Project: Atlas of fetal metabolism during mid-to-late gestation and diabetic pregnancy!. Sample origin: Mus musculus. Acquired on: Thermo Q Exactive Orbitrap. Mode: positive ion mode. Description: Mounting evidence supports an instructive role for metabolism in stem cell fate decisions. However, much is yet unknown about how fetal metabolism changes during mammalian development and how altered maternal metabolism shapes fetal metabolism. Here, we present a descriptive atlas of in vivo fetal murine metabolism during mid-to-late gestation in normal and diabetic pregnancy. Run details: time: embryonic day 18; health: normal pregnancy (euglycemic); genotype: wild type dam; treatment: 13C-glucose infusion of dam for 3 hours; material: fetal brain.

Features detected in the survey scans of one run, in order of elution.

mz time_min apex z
340.028 17.38 8.1e3 -
144.043 17.38 6.0e3 -
321.911 17.38 5.4e3 -
331.001 17.38 4.3e3 -
212.127 17.44 4.9e4 -
340.914 17.44 1.9e4 -
261.945 17.44 8.2e3 -
218.895 17.44 7.9e3 -
299.955 17.44 5.4e3 -
152.070 17.44 5.4e3 -
95.040 17.44 4.7e3 -
230.174 17.44 4.3e3 -
211.169 17.44 4.2e3 -
176.128 17.44 3.9e3 -
219.982 17.50 3.8e4 -
195.982 17.50 2.9e4 -
296.925 17.50 2.6e4 -
418.891 17.50 1.5e4 -
359.921 17.50 8.9e3 -
222.946 17.50 7.2e3 -
143.070 17.50 5.7e3 -
294.055 17.50 5.3e3 -
110.060 17.50 5.3e3 -
189.148 17.50 4.6e3 -
180.903 17.50 4.5e3 -
162.929 17.56 3.3e4 -
212.010 17.56 2.5e4 -
215.076 17.56 8.5e3 -
202.917 17.56 6.7e3 -
214.938 17.56 5.2e3 -
141.065 17.56 5.0e3 -
103.087 17.56 4.9e3 -
358.887 17.56 4.0e3 -
120.972 17.61 5.3e4 1
166.974 17.61 1.5e4 -
198.961 17.61 1.2e4 -
356.004 17.61 9.0e3 -
212.177 17.67 4.2e4 -
203.955 17.67 3.1e4 -
212.052 17.67 2.0e4 -
362.896 17.67 1.8e4 -
126.052 17.67 1.1e4 -
260.911 17.67 8.9e3 -
200.950 17.67 6.5e3 -
127.075 17.67 5.8e3 -
140.021 17.67 4.9e3 -
462.855 17.67 4.6e3 -
284.866 17.67 4.6e3 -
256.058 17.73 4.9e4 -
218.948 17.73 3.3e4 -
406.886 17.73 1.3e4 -
422.863 17.73 9.1e3 -
306.927 17.73 8.2e3 -
384.904 17.73 7.7e3 -
244.902 17.73 6.6e3 -
380.020 17.73 6.4e3 -
284.926 17.73 5.6e3 -
238.898 17.73 4.7e3 -
395.997 17.73 4.3e3 -
234.089 17.73 4.2e3 -
186.943 17.79 9.9e4 1
136.949 17.79 1.9e4 -
262.937 17.79 1.2e4 -
161.998 17.79 8.0e3 -
162.045 17.79 7.0e3 -
524.855 17.79 6.7e3 -
224.940 17.79 6.3e3 -
278.927 17.79 5.8e3 -
78.956 17.79 5.1e3 -
180.086 17.79 4.6e3 -
212.065 17.84 1.3e4 -
264.933 17.84 1.2e4 -
168.043 17.84 7.1e3 -
188.027 17.84 6.8e3 -
490.868 17.84 5.4e3 -
384.878 17.84 5.1e3 -
300.910 17.84 5.1e3 -
450.849 17.84 4.9e3 -
202.921 17.90 7.8e4 -
140.971 17.90 6.4e4 -
164.930 17.90 4.4e4 -
296.050 17.90 2.2e4 -
340.040 17.90 1.5e4 -
284.919 17.90 1.1e4 -
328.909 17.90 1.1e4 -
280.910 17.90 8.1e3 -
204.922 17.90 8.0e3 -
298.921 17.90 7.6e3 -
310.911 17.90 6.2e3 -
240.930 17.90 6.2e3 -
195.977 17.90 6.0e3 -
240.942 17.90 5.8e3 -
226.936 17.96 8.6e4 1
292.907 17.96 6.1e4 1
268.892 17.96 5.2e4 -
206.943 17.96 4.6e4 -
180.963 17.96 3.3e4 -
250.932 17.96 2.8e4 -
228.950 17.96 2.3e4 -
186.911 17.96 2.1e4 -
226.903 17.96 2.0e4 -
250.891 17.96 2.0e4 -
362.022 17.96 1.9e4 -
184.961 17.96 1.7e4 -
424.022 17.96 9.6e3 -
306.901 17.96 8.8e3 -
252.024 17.96 6.2e3 -
288.252 17.96 4.9e3 -
484.893 18.02 5.1e4 -
358.878 18.02 4.1e4 1
398.871 18.02 2.9e4 -
312.906 18.02 2.7e4 -
308.885 18.02 2.6e4 -
464.842 18.02 2.5e4 -
374.856 18.02 2.1e4 -
530.812 18.02 1.9e4 -
356.896 18.02 1.7e4 -
402.014 18.02 1.4e4 -
212.138 18.02 1.3e4 -
286.927 18.02 1.3e4 -
266.896 18.02 1.2e4 -
290.883 18.02 8.7e3 -
546.790 18.02 7.1e3 -
212.068 18.02 6.6e3 -
480.819 18.02 6.5e3 -
88.058 18.02 5.6e3 -
528.828 18.02 5.5e3 -
305.250 18.02 5.1e3 -
378.878 18.08 2.2e4 -
444.849 18.08 1.5e4 -
414.848 18.08 1.4e4 -
636.777 18.08 1.2e4 -
570.807 18.08 9.5e3 -
440.877 18.08 8.8e3 -
506.850 18.08 6.7e3 -
212.090 18.13 8.0e4 -
212.013 18.13 3.5e4 -
220.177 18.13 7.0e3 -
562.814 18.13 6.7e3 -
227.200 18.13 5.0e3 -
213.184 18.13 5.0e3 -
234.180 18.13 4.8e3 -
216.066 18.19 2.2e4 -
664.346 18.19 7.6e3 -
204.159 18.19 6.3e3 -
174.148 18.19 5.4e3 -
536.163 18.19 5.3e3 -
778.827 18.24 3.4e4 -
261.120 18.24 3.1e4 -
601.844 18.24 3.0e4 -
142.005 18.24 2.9e4 -
486.837 18.24 2.4e4 -
979.764 18.24 2.1e4 -
948.763 18.24 1.4e4 -
844.771 18.24 1.0e4 -
791.789 18.24 9.1e3 -
686.328 18.24 8.0e3 -
658.772 18.24 7.8e3 -
89.108 18.30 1.8e5 1
716.827 18.30 1.2e5 1
800.809 18.30 1.0e5 1
486.863 18.30 9.3e4 1
884.791 18.30 8.0e4 1
424.863 18.30 7.9e4 -
570.845 18.30 7.1e4 -
654.827 18.30 7.0e4 -
446.844 18.30 6.5e4 -
758.818 18.30 5.7e4 1
674.836 18.30 5.6e4 -
694.845 18.30 5.6e4 -
72.081 18.30 4.5e4 -
968.773 18.30 4.4e4 1
705.836 18.30 4.4e4 -
738.808 18.30 4.1e4 -
727.818 18.30 4.0e4 -
685.827 18.30 3.8e4 -
906.773 18.30 3.7e4 -
621.854 18.30 3.6e4 -
590.854 18.30 3.5e4 -
769.809 18.30 3.4e4 -
853.791 18.30 3.4e4 -
643.836 18.30 3.3e4 -
811.800 18.30 3.0e4 -
895.782 18.30 2.7e4 -
789.818 18.30 2.7e4 -
698.791 18.30 2.6e4 -
614.810 18.30 2.4e4 -
696.818 18.30 2.3e4 -
212.033 18.30 2.1e4 -
559.854 18.30 2.0e4 -
579.863 18.30 2.0e4 -
873.801 18.30 1.7e4 -
862.810 18.30 1.7e4 -
864.781 18.30 1.7e4 -
990.755 18.30 1.5e4 -
636.792 18.30 1.4e4 -
405.198 18.30 1.3e4 -
665.816 18.30 1.2e4 -
759.319 18.30 1.2e4 2
528.853 18.30 1.1e4 -
801.311 18.30 1.1e4 2
212.116 18.30 1.1e4 -
928.754 18.30 1.1e4 -
675.338 18.30 1.0e4 -
517.863 18.30 1.0e4 -
833.781 18.30 1.0e4 -
581.834 18.30 9.6e3 -
168.938 18.30 9.6e3 -
875.772 18.30 9.6e3 -
957.783 18.30 9.3e3 -
720.772 18.30 9.1e3 -
749.800 18.30 8.8e3 -
927.284 18.30 8.3e3 -
137.132 18.30 7.4e3 -
591.356 18.30 6.1e3 -
183.137 18.30 5.3e3 -
380.899 18.36 1.9e5 1
340.880 18.36 1.6e5 1
526.881 18.36 1.5e5 1
358.917 18.36 1.3e5 1
632.845 18.36 1.2e5 1
402.881 18.36 1.2e5 1
548.863 18.36 1.0e5 1
380.873 18.36 7.8e4 -
252.927 18.36 7.6e4 -
464.881 18.36 7.4e4 -
610.863 18.36 6.5e4 -
676.808 18.36 4.4e4 -
842.800 18.36 4.1e4 -
663.845 18.36 4.0e4 -
442.899 18.36 3.7e4 -
822.791 18.36 3.7e4 -
508.845 18.36 3.6e4 -
926.782 18.36 3.5e4 -
592.826 18.36 3.4e4 -
552.809 18.36 3.1e4 -
105.042 18.36 3.0e4 -
937.773 18.36 2.8e4 -
747.827 18.36 2.7e4 -
128.992 18.36 2.4e4 -
530.828 18.36 2.3e4 -
128.948 18.36 2.3e4 -
780.799 18.36 1.9e4 -
831.810 18.36 1.8e4 -
358.891 18.36 1.7e4 -
612.835 18.36 1.6e4 -
128.957 18.36 1.6e4 -
760.790 18.36 1.5e4 -
946.792 18.36 1.5e4 -
915.792 18.36 1.5e4 -
782.773 18.36 1.4e4 -
257.098 18.36 1.2e4 -
707.808 18.36 1.2e4 -
885.293 18.36 1.2e4 2
168.970 18.36 1.1e4 -
623.826 18.36 1.0e4 -
165.012 18.36 1.0e4 -
843.301 18.36 9.9e3 -
917.764 18.36 8.9e3 -
539.845 18.36 8.4e3 -
804.754 18.36 8.1e3 -
854.292 18.36 7.4e3 -
592.800 18.36 7.1e3 -
212.935 18.41 8.5e4 -
208.938 18.41 3.8e4 -
147.998 18.41 2.1e4 -
104.008 18.41 8.7e3 -
122.060 18.41 8.2e3 -
101.060 18.41 5.4e3 -
724.813 18.47 1.8e4 -
682.823 18.47 1.8e4 -
766.804 18.47 1.7e4 -
713.822 18.47 1.4e4 -
735.804 18.47 1.4e4 -
850.787 18.47 1.3e4 -
128.936 18.47 1.3e4 -
934.769 18.47 1.2e4 -
118.100 18.47 5.0e3 -
648.819 18.53 3.3e4 -
732.801 18.53 3.1e4 -
670.801 18.53 2.1e4 -
710.818 18.53 1.6e4 -
640.831 18.53 1.5e4 -
143.984 18.53 1.1e4 -
212.052 18.53 9.4e3 -
250.891 18.58 1.8e5 -
312.891 18.58 9.6e4 -
290.883 18.58 8.7e4 -
334.872 18.58 8.3e4 -
542.855 18.58 5.4e4 -
396.873 18.58 4.7e4 -
356.854 18.58 4.4e4 -
228.909 18.58 3.6e4 -
418.855 18.58 3.2e4 -
564.837 18.58 3.0e4 -
186.917 18.58 3.0e4 -
502.837 18.58 2.8e4 -
396.847 18.58 2.6e4 -
374.891 18.58 2.5e4 -
480.855 18.58 2.2e4 -
268.901 18.58 2.1e4 -
462.818 18.58 2.0e4 -
84.912 18.58 1.9e4 -
626.837 18.58 1.9e4 -
440.837 18.58 1.9e4 -
224.912 18.58 1.6e4 -
252.889 18.58 1.1e4 -
212.108 18.58 1.0e4 -
86.909 18.58 7.4e3 -
350.846 18.64 5.2e4 -
306.857 18.64 4.9e4 -
290.909 18.64 4.3e4 -
412.846 18.64 3.3e4 -
372.828 18.64 2.5e4 -
212.137 18.64 1.0e4 -
266.865 18.70 1.5e5 -
328.865 18.70 7.2e4 -
366.820 18.70 4.6e4 -
322.831 18.70 4.2e4 -
574.803 18.70 3.9e4 -
428.821 18.70 3.8e4 -
268.863 18.70 2.0e4 -
272.032 18.70 1.8e4 -
390.865 18.70 1.8e4 -
490.821 18.70 1.7e4 -
144.946 18.70 1.3e4 -
144.921 18.70 1.2e4 -
136.946 18.70 8.3e3 -
202.891 18.76 5.8e4 -
80.954 18.76 5.0e4 -
244.883 18.76 4.6e4 -
590.777 18.76 3.9e4 -
628.733 18.76 3.0e4 -
156.945 18.76 1.9e4 -
528.776 18.76 1.8e4 -
228.006 18.76 1.2e4 -
690.732 18.76 1.1e4 -
178.902 18.76 9.2e3 -
282.838 18.81 1.8e5 -
122.945 18.81 1.6e5 -
344.838 18.81 9.1e4 -
306.883 18.81 5.0e4 -
406.839 18.81 2.7e4 -
608.749 18.81 2.6e4 -
212.061 18.81 2.3e4 -
728.688 18.81 2.2e4 -
706.706 18.81 2.2e4 -
346.837 18.81 1.9e4 -
646.705 18.81 1.8e4 -
160.847 18.81 1.8e4 -
446.792 18.81 1.7e4 -
828.645 18.81 1.6e4 -
94.926 18.81 1.4e4 -
384.792 18.81 1.4e4 -
482.751 18.81 1.3e4 -
582.706 18.81 1.2e4 -
630.730 18.81 9.9e3 -
305.250 18.81 8.3e3 -
444.794 18.87 5.6e4 -
382.794 18.87 5.2e4 -
644.706 18.87 4.3e4 -
338.805 18.87 4.3e4 -
176.900 18.87 3.9e4 -
284.836 18.87 3.8e4 -
94.954 18.87 3.4e4 -
744.662 18.87 3.1e4 -
94.940 18.87 3.0e4 -
544.751 18.87 2.4e4 -
844.618 18.87 1.8e4 -
124.943 18.87 1.5e4 -
351.130 18.87 1.3e4 -
682.660 18.87 1.2e4 -
726.681 18.87 1.1e4 -
420.750 18.87 1.1e4 -
113.060 18.87 9.1e3 -
546.749 18.87 8.5e3 -
246.881 18.87 8.5e3 -
603.714 18.87 7.9e3 -
111.080 18.87 6.8e3 -
140.917 18.92 1.4e5 -
218.865 18.92 1.4e5 -
288.006 18.92 1.3e5 1
460.768 18.92 1.1e5 -
300.810 18.92 1.0e5 -
622.724 18.92 9.5e4 1
422.812 18.92 8.2e4 -
262.855 18.92 7.9e4 -
198.922 18.92 7.5e4 -
522.769 18.92 6.6e4 -
606.751 18.92 6.2e4 -
362.810 18.92 6.1e4 -
232.040 18.92 5.9e4 -
354.778 18.92 5.2e4 -
176.848 18.92 4.5e4 -
640.697 18.92 4.2e4 -
324.854 18.92 4.1e4 -
540.740 18.92 3.5e4 -
176.937 18.92 3.2e4 -
506.795 18.92 3.0e4 -
94.919 18.92 2.9e4 -
